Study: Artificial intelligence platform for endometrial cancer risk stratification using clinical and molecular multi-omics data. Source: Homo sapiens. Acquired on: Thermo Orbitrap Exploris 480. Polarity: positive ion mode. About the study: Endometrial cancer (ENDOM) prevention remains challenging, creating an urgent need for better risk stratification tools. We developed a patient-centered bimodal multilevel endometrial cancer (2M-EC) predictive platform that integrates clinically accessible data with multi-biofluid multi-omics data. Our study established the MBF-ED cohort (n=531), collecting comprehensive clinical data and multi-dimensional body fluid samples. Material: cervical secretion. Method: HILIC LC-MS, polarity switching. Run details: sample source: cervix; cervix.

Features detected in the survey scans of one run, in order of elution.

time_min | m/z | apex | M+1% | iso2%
2.63 | 339.049 | 2.6e5 | - | -
2.64 | 752.557 | 2.5e6 | 42 | -
2.64 | 114.091 | 1.4e6 | - | -
2.64 | 103.131 | 9.1e5 | - | -
2.64 | 74.060 | 7.0e5 | - | -
2.64 | 598.085 | 4.5e5 | - | -
2.64 | 611.539 | 4.1e5 | - | -
2.64 | 329.280 | 3.1e5 | - | -
2.64 | 256.264 | 2.9e5 | - | -
2.64 | 92.510 | 2.9e5 | - | -
2.64 | 391.053 | 2.8e5 | - | -
2.64 | 98.060 | 2.7e5 | - | -
2.65 | 258.279 | 2.8e6 | 19 | -
2.65 | 151.109 | 1.2e6 | - | -
2.65 | 712.068 | 1.1e6 | - | -
2.65 | 200.237 | 1.0e6 | - | -
2.65 | 746.510 | 8.3e5 | - | -
2.65 | 873.074 | 7.6e5 | - | -
2.65 | 364.261 | 6.8e5 | - | -
2.65 | 583.508 | 6.1e5 | - | -
2.65 | 923.638 | 5.4e5 | 120 | -
2.65 | 797.586 | 4.9e5 | - | -
2.65 | 842.592 | 4.7e5 | - | -
2.65 | 622.439 | 4.7e5 | - | -
2.65 | 240.232 | 3.4e5 | - | -
2.65 | 344.212 | 3.0e5 | - | -
2.66 | 793.593 | 3.2e6 | - | -
2.66 | 89.619 | 2.8e6 | - | -
2.66 | 837.618 | 2.7e6 | 64 | -
2.66 | 88.076 | 2.1e6 | - | -
2.66 | 90.067 | 1.8e6 | - | -
2.66 | 828.552 | 1.7e6 | 56 | -
2.66 | 89.731 | 1.5e6 | - | -
2.66 | 88.290 | 8.4e5 | - | -
2.66 | 89.955 | 7.1e5 | - | -
2.66 | 598.390 | 6.6e5 | 41 | -
2.66 | 280.264 | 6.3e5 | - | -
2.66 | 811.551 | 4.0e5 | - | -
2.66 | 816.636 | 3.7e5 | - | -
2.66 | 840.576 | 3.2e5 | - | -
2.67 | 150.120 | 1.4e6 | - | -
2.67 | 824.652 | 1.2e6 | 46 | -
2.67 | 714.066 | 1.1e6 | - | -
2.67 | 91.054 | 1.1e6 | - | -
2.67 | 90.179 | 8.1e5 | - | -
2.67 | 361.274 | 5.6e5 | - | -
2.67 | 844.526 | 5.4e5 | - | -
2.67 | 871.078 | 4.1e5 | - | -
2.69 | 713.066 | 1.5e6 | - | -
2.69 | 89.843 | 1.3e6 | - | -
2.69 | 715.064 | 1.0e6 | - | -
2.69 | 826.665 | 7.3e5 | 56 | -
2.69 | 446.054 | 6.3e5 | - | -
2.69 | 747.512 | 5.9e5 | - | -
2.69 | 86.728 | 4.2e5 | - | -
2.69 | 123.055 | 4.0e5 | - | -
2.70 | 244.264 | 2.8e6 | 15 | -
2.70 | 805.555 | 2.4e6 | - | -
2.70 | 852.683 | 7.1e5 | - | -
2.70 | 717.060 | 6.7e5 | - | -
2.71 | 400.342 | 3.1e6 | 29 | -
2.71 | 798.636 | 2.4e6 | 48 | 20
2.71 | 133.105 | 1.2e6 | - | -
2.71 | 792.552 | 1.1e6 | 51 | -
2.71 | 74.060 | 8.2e5 | - | -
2.71 | 70.065 | 7.4e5 | - | -
2.71 | 872.076 | 7.0e5 | - | -
2.71 | 132.098 | 4.3e5 | - | -
2.71 | 85.511 | 3.9e5 | - | -
2.72 | 87.064 | 2.7e6 | - | -
2.72 | 150.104 | 1.5e6 | - | -
2.72 | 740.463 | 1.2e6 | 40 | -
2.72 | 774.632 | 1.0e6 | - | -
2.72 | 554.057 | 8.3e5 | - | -
2.72 | 551.062 | 7.5e5 | - | -
2.72 | 778.537 | 7.4e5 | - | -
2.72 | 767.539 | 6.3e5 | - | -
2.72 | 85.399 | 5.5e5 | - | -
2.72 | 91.054 | 5.1e5 | - | -
2.73 | 768.552 | 1.5e6 | 48 | -
2.73 | 623.503 | 1.0e6 | 50 | -
2.73 | 636.445 | 7.8e5 | 133 | -
2.73 | 820.524 | 7.8e5 | - | -
2.73 | 195.142 | 7.3e5 | - | -
2.73 | 85.735 | 3.4e5 | - | -
2.74 | 86.097 | 1.1e6 | - | -
2.74 | 819.738 | 7.5e5 | - | -
2.74 | 875.072 | 7.3e5 | - | -
2.74 | 127.050 | 6.7e5 | - | -
2.74 | 620.404 | 6.2e5 | - | -
2.74 | 822.538 | 5.1e5 | - | -
2.74 | 600.506 | 4.6e5 | - | -
2.74 | 727.546 | 4.6e5 | - | -
2.74 | 945.652 | 4.6e5 | 158 | -
2.74 | 756.591 | 4.2e5 | - | -
2.74 | 341.264 | 2.6e5 | - | -
2.75 | 773.625 | 3.1e6 | - | -
2.75 | 728.558 | 7.5e5 | - | -
2.75 | 625.518 | 6.1e5 | - | -
2.75 | 821.736 | 5.3e5 | - | -
2.75 | 342.044 | 4.3e5 | - | -
2.76 | 84.510 | 3.6e6 | - | -
2.76 | 87.288 | 2.4e6 | - | -
2.76 | 87.512 | 2.0e6 | - | -
2.76 | 818.589 | 1.9e6 | 33 | -
2.76 | 754.537 | 1.9e6 | 41 | -
2.76 | 764.522 | 1.6e6 | 67 | -
2.76 | 106.086 | 1.3e6 | - | -
2.76 | 796.523 | 1.2e6 | - | -
2.76 | 740.522 | 1.2e6 | 50 | -
2.76 | 770.568 | 1.1e6 | 62 | -
2.76 | 766.536 | 1.1e6 | - | -
2.76 | 700.527 | 7.2e5 | - | -
2.76 | 981.412 | 7.2e5 | - | -
2.76 | 85.623 | 6.5e5 | - | -
2.76 | 151.120 | 5.4e5 | - | -
2.76 | 496.340 | 4.5e5 | - | -
2.76 | 818.408 | 4.0e5 | - | -
2.78 | 772.583 | 3.2e6 | 52 | 29
2.78 | 84.621 | 1.7e6 | - | -
2.78 | 183.051 | 9.1e5 | - | -
2.78 | 716.063 | 7.6e5 | 104 | -
2.78 | 334.274 | 7.1e5 | - | -
2.78 | 84.062 | 6.0e5 | - | -
2.78 | 702.541 | 5.8e5 | - | -
2.78 | 239.176 | 5.1e5 | - | -
2.78 | 82.733 | 4.7e5 | - | -
2.78 | 84.733 | 3.7e5 | - | -
2.78 | 189.644 | 3.7e5 | - | -
2.79 | 113.035 | 2.6e6 | - | -
2.79 | 552.060 | 9.7e5 | - | -
2.79 | 874.073 | 8.2e5 | - | -
2.79 | 819.073 | 7.6e5 | - | -
2.79 | 980.079 | 7.1e5 | - | -
2.79 | 601.518 | 6.9e5 | - | -
2.79 | 876.071 | 4.9e5 | - | -
2.80 | 711.070 | 1.1e6 | - | -
2.80 | 742.537 | 9.5e5 | 55 | -
2.80 | 821.069 | 5.2e5 | - | -
2.80 | 651.121 | 4.9e5 | 89 | -
2.80 | 401.262 | 3.8e5 | - | -
2.80 | 343.296 | 3.1e5 | - | -
2.80 | 186.222 | 2.9e5 | - | -
2.81 | 188.201 | 3.1e6 | - | -
2.81 | 744.552 | 2.8e6 | 42 | -
2.81 | 746.567 | 1.7e6 | 55 | -
2.81 | 718.574 | 1.5e6 | 60 | -
2.81 | 238.165 | 1.4e6 | 17 | -
2.81 | 599.503 | 8.1e5 | - | -
2.81 | 81.395 | 5.9e5 | - | -
2.81 | 908.076 | 4.2e5 | - | -
2.81 | 764.598 | 3.7e5 | - | -
2.81 | 448.051 | 3.4e5 | - | -
2.81 | 283.050 | 3.3e5 | - | -
2.81 | 402.358 | 3.2e5 | - | -
2.82 | 820.405 | 7.9e5 | - | -
2.82 | 743.818 | 3.9e5 | - | -
2.82 | 310.201 | 3.6e5 | - | -
2.82 | 258.280 | 3.1e5 | - | -
2.82 | 81.507 | 3.0e5 | - | -
2.82 | 445.055 | 2.2e5 | - | -
2.83 | 790.559 | 3.5e6 | 55 | -
2.83 | 338.050 | 1.1e6 | - | -
2.83 | 177.044 | 9.3e5 | - | -
2.83 | 704.522 | 4.7e5 | 54 | -
2.83 | 999.081 | 4.4e5 | - | -
2.83 | 908.742 | 4.2e5 | - | -
2.83 | 998.411 | 3.2e5 | - | -
2.83 | 982.741 | 2.7e5 | - | -
2.84 | 179.041 | 7.5e5 | - | -
2.84 | 909.410 | 5.7e5 | - | -
2.84 | 999.743 | 5.1e5 | - | -
2.84 | 822.562 | 4.0e5 | 50 | -
2.84 | 720.589 | 3.2e5 | - | -
2.84 | 339.289 | 3.2e5 | - | -
2.85 | 798.565 | 1.6e6 | 47 | -
2.85 | 202.217 | 1.2e6 | - | -
2.85 | 553.058 | 9.5e5 | - | -
2.85 | 555.056 | 6.2e5 | 49 | -
2.85 | 718.537 | 5.1e5 | 48 | -
2.85 | 705.482 | 4.7e5 | - | -
2.85 | 871.079 | 4.2e5 | - | -
2.85 | 208.118 | 3.8e5 | - | -
2.85 | 550.064 | 3.7e5 | - | -
2.85 | 341.046 | 2.3e5 | - | -
2.86 | 340.047 | 8.7e5 | - | -
2.86 | 336.053 | 4.9e5 | - | -
2.86 | 419.552 | 3.0e5 | - | -
2.86 | 607.060 | 2.9e5 | - | -
2.86 | 89.060 | 2.6e5 | - | -
2.87 | 155.154 | 1.2e6 | - | -
2.87 | 703.466 | 3.4e5 | - | -
2.87 | 663.455 | 2.9e5 | - | -
2.89 | 257.113 | 7.9e5 | - | -
2.89 | 313.155 | 3.5e5 | - | -
2.89 | 445.288 | 3.2e5 | 49 | -
2.90 | 445.185 | 5.6e5 | 37 | -
2.90 | 666.465 | 3.6e5 | - | -
2.90 | 100.039 | 2.9e5 | - | -
2.90 | 190.053 | 2.8e5 | - | -
2.90 | 337.274 | 2.6e5 | - | -
2.90 | 227.175 | 2.3e5 | - | -
2.91 | 706.538 | 9.2e5 | 45 | -
2.91 | 912.070 | 2.2e5 | - | -
2.92 | 138.043 | 9.8e5 | - | -
2.92 | 216.123 | 6.2e5 | - | -
2.92 | 376.259 | 5.4e5 | - | -
2.92 | 150.120 | 4.1e5 | - | -
2.92 | 129.066 | 3.7e5 | - | -
2.92 | 170.118 | 3.3e5 | - | -
2.93 | 677.450 | 1.1e6 | 46 | -
2.93 | 176.074 | 5.9e5 | - | -
2.93 | 202.090 | 2.3e5 | - | -
2.95 | 225.160 | 7.7e5 | - | -
2.95 | 188.070 | 6.9e5 | - | -
2.95 | 114.058 | 5.4e5 | - | -
2.95 | 156.013 | 4.6e5 | - | -
2.95 | 457.292 | 3.8e5 | - | -
2.95 | 414.761 | 3.5e5 | - | -
2.95 | 91.054 | 3.2e5 | - | -
2.95 | 141.066 | 2.9e5 | - | -
2.96 | 372.972 | 1.9e6 | - | -
2.96 | 148.004 | 1.7e6 | - | -
2.96 | 180.033 | 1.3e6 | - | -
2.96 | 244.079 | 1.3e6 | - | -
2.96 | 563.938 | 8.8e5 | - | -
2.96 | 547.963 | 8.4e5 | - | -
2.96 | 128.018 | 8.1e5 | - | -
2.96 | 642.416 | 7.9e5 | 78 | -
2.96 | 350.990 | 7.4e5 | - | -
2.96 | 989.676 | 7.4e5 | 76 | -
2.96 | 108.011 | 7.3e5 | - | -
2.96 | 191.973 | 5.8e5 | - | -
2.96 | 579.912 | 5.8e5 | - | -
2.96 | 290.117 | 5.5e5 | - | -
2.96 | 211.996 | 4.3e5 | - | -
2.96 | 738.930 | 3.5e5 | - | -
2.96 | 114.081 | 3.4e5 | - | -
2.96 | 302.305 | 3.4e5 | - | -
2.96 | 209.173 | 3.2e5 | - | -
2.96 | 227.971 | 3.0e5 | - | -
2.96 | 114.049 | 2.9e5 | - | -
2.97 | 802.595 | 2.7e6 | 41 | 17
2.97 | 229.929 | 2.5e6 | - | -
2.97 | 701.559 | 2.2e6 | 39 | -
2.97 | 800.580 | 2.1e6 | 51 | -
2.97 | 435.333 | 1.9e6 | 32 | -
2.97 | 404.920 | 1.5e6 | - | -
2.97 | 226.159 | 1.5e6 | 22 | -
2.97 | 289.058 | 1.2e6 | - | -
2.97 | 555.126 | 1.0e6 | - | -
2.97 | 464.049 | 9.1e5 | - | -
2.97 | 480.023 | 8.0e5 | - | -
2.97 | 826.595 | 6.9e5 | 70 | -
2.97 | 786.527 | 6.9e5 | 66 | -
2.97 | 704.578 | 6.9e5 | - | -
2.97 | 423.776 | 5.2e5 | - | -
2.97 | 805.544 | 4.4e5 | - | -
2.97 | 558.244 | 4.4e5 | - | -
2.97 | 250.105 | 4.3e5 | - | -
2.97 | 768.551 | 4.2e5 | - | -
2.97 | 231.926 | 3.8e5 | - | -
2.97 | 764.521 | 3.7e5 | - | -
2.97 | 215.952 | 3.6e5 | - | -
2.97 | 199.976 | 3.2e5 | - | -
2.97 | 642.111 | 2.8e5 | - | -
2.97 | 470.268 | 2.5e5 | - | -
2.97 | 214.253 | 2.5e5 | - | -
2.98 | 475.325 | 2.1e6 | 31 | -
2.98 | 757.556 | 1.7e6 | - | -
2.98 | 842.589 | 1.6e6 | 57 | -
2.98 | 283.213 | 1.5e6 | 13 | -
2.98 | 456.289 | 1.3e6 | - | -
2.98 | 844.605 | 1.1e6 | 53 | 23
2.98 | 839.561 | 1.0e6 | - | -
2.98 | 680.473 | 8.4e5 | 130 | -
2.98 | 649.418 | 6.6e5 | - | -
2.98 | 675.543 | 6.5e5 | - | -
2.98 | 740.521 | 6.3e5 | - | -
2.98 | 665.796 | 5.9e5 | 115 | -
2.98 | 824.578 | 5.7e5 | 51 | -
2.98 | 311.040 | 5.4e5 | - | -
2.98 | 1011.689 | 5.0e5 | 68 | -
2.98 | 748.528 | 3.4e5 | - | -
2.98 | 181.053 | 2.3e5 | - | -
3.00 | 566.402 | 2.2e6 | 32 | -
3.00 | 230.248 | 2.0e6 | - | -
3.00 | 208.170 | 1.9e6 | - | -
3.00 | 152.022 | 1.7e6 | - | -
3.00 | 372.311 | 1.4e6 | 38 | -
3.00 | 282.191 | 1.4e6 | - | -
3.00 | 196.064 | 1.0e6 | - | -
3.00 | 119.035 | 7.2e5 | - | -
3.00 | 782.530 | 3.2e5 | - | -
3.00 | 95.086 | 3.0e5 | - | -
3.00 | 759.531 | 2.8e5 | - | -
3.00 | 288.290 | 2.6e5 | - | -
3.01 | 840.573 | 1.9e6 | 57 | -
3.01 | 137.059 | 1.0e6 | - | -
3.01 | 671.128 | 8.2e5 | 114 | -
3.01 | 423.275 | 7.7e5 | - | -
3.01 | 656.453 | 7.5e5 | 85 | -
3.01 | 326.217 | 6.4e5 | - | -
3.01 | 159.028 | 5.4e5 | - | -
3.01 | 673.528 | 4.0e5 | - | -
3.01 | 334.274 | 3.1e5 | - | -
3.01 | 866.587 | 2.8e5 | - | -
3.02 | 838.558 | 2.0e6 | - | -
3.02 | 664.428 | 1.2e6 | - | -
3.02 | 370.295 | 9.8e5 | - | -
3.02 | 572.334 | 9.7e5 | - | -
3.02 | 695.481 | 9.5e5 | - | -
3.02 | 266.089 | 9.4e5 | - | -
3.02 | 796.547 | 7.8e5 | - | -
3.02 | 854.530 | 7.0e5 | - | -
3.02 | 856.549 | 5.3e5 | - | -
3.02 | 696.151 | 4.9e5 | - | -
3.02 | 837.545 | 4.5e5 | - | -
3.02 | 916.568 | 4.1e5 | 56 | -
3.02 | 508.376 | 4.1e5 | - | -
3.02 | 723.541 | 3.3e5 | - | -
3.02 | 178.072 | 3.2e5 | - | -
3.02 | 1000.623 | 3.1e5 | - | -
3.02 | 468.325 | 2.9e5 | - | -
3.02 | 453.069 | 2.7e5 | - | -
3.03 | 188.201 | 1.6e6 | - | -
3.03 | 358.295 | 8.6e5 | - | -
3.03 | 399.358 | 5.6e5 | - | -
3.03 | 436.775 | 5.2e5 | - | -
3.03 | 249.107 | 4.6e5 | - | -
3.03 | 468.352 | 3.4e5 | - | -
3.04 | 621.387 | 1.0e6 | - | -
3.04 | 550.350 | 8.1e5 | - | -
3.04 | 296.295 | 5.2e5 | - | -
3.04 | 413.268 | 3.9e5 | - | -
3.04 | 433.379 | 3.6e5 | - | -
3.04 | 377.966 | 3.1e5 | - | -
3.04 | 90.731 | 2.5e5 | - | -
3.05 | 695.816 | 8.1e5 | - | -
3.05 | 313.285 | 5.5e5 | - | -
3.05 | 834.587 | 4.8e5 | - | -
3.05 | 678.469 | 4.4e5 | - | -
3.05 | 482.368 | 4.3e5 | - | -
3.05 | 437.095 | 3.2e5 | - | -
3.06 | 121.040 | 2.4e6 | - | -
3.06 | 776.579 | 1.9e6 | 56 | -
3.06 | 695.147 | 1.6e6 | - | -
3.06 | 139.050 | 1.0e6 | - | -
3.06 | 554.288 | 8.1e5 | 36 | -
3.06 | 664.931 | 8.0e5 | - | -
3.06 | 858.585 | 6.3e5 | 67 | -
3.06 | 72.044 | 5.1e5 | - | -
3.06 | 470.297 | 5.0e5 | - | -
3.06 | 436.309 | 4.7e5 | - | -
3.06 | 756.515 | 3.5e5 | - | -
3.06 | 712.454 | 3.1e5 | - | -
3.06 | 1056.218 | 3.1e5 | - | -
3.06 | 353.187 | 2.7e5 | - | -
3.06 | 520.376 | 2.5e5 | - | -
3.06 | 731.500 | 2.3e5 | - | -
3.07 | 828.512 | 2.4e6 | 46 | 12
3.07 | 530.287 | 1.7e6 | 38 | -
3.07 | 240.232 | 1.5e6 | - | -
3.07 | 346.018 | 9.9e5 | - | -
3.07 | 87.840 | 8.4e5 | - | -
3.07 | 202.217 | 8.3e5 | - | -
3.07 | 389.269 | 6.6e5 | - | -
3.07 | 688.454 | 5.6e5 | 52 | -
3.07 | 414.762 | 4.2e5 | 62 | -
3.07 | 456.404 | 3.9e5 | - | -
3.07 | 798.526 | 3.6e5 | - | -
3.07 | 87.952 | 3.4e5 | - | -
3.07 | 1034.204 | 3.0e5 | - | -
3.07 | 725.448 | 2.5e5 | - | -
3.07 | 125.107 | 2.5e5 | - | -
3.07 | 161.071 | 2.4e5 | - | -
3.08 | 705.481 | 2.0e6 | 35 | 13
3.08 | 246.137 | 1.1e6 | - | -
3.08 | 343.295 | 1.1e6 | - | -
3.08 | 552.269 | 6.8e5 | - | -
3.08 | 872.543 | 6.7e5 | 54 | -
3.08 | 548.335 | 6.5e5 | - | -
3.08 | 710.491 | 6.4e5 | 64 | -
3.08 | 691.465 | 5.8e5 | - | -
3.08 | 676.454 | 4.0e5 | - | -
3.08 | 698.438 | 3.8e5 | - | -
3.08 | 521.420 | 3.5e5 | - | -
3.08 | 800.540 | 3.5e5 | - | -
3.08 | 210.185 | 3.1e5 | - | -
3.08 | 491.299 | 3.1e5 | - | -
3.08 | 797.513 | 3.0e5 | - | -
3.08 | 568.242 | 2.9e5 | - | -
3.08 | 776.541 | 2.8e5 | - | -
3.08 | 314.178 | 2.6e5 | - | -
3.08 | 356.254 | 2.5e5 | - | -
3.08 | 811.529 | 2.4e5 | - | -
3.08 | 126.055 | 2.3e5 | - | -
3.08 | 144.065 | 2.3e5 | - | -
3.08 | 883.529 | 2.3e5 | - | -
3.09 | 703.466 | 1.3e6 | 34 | -
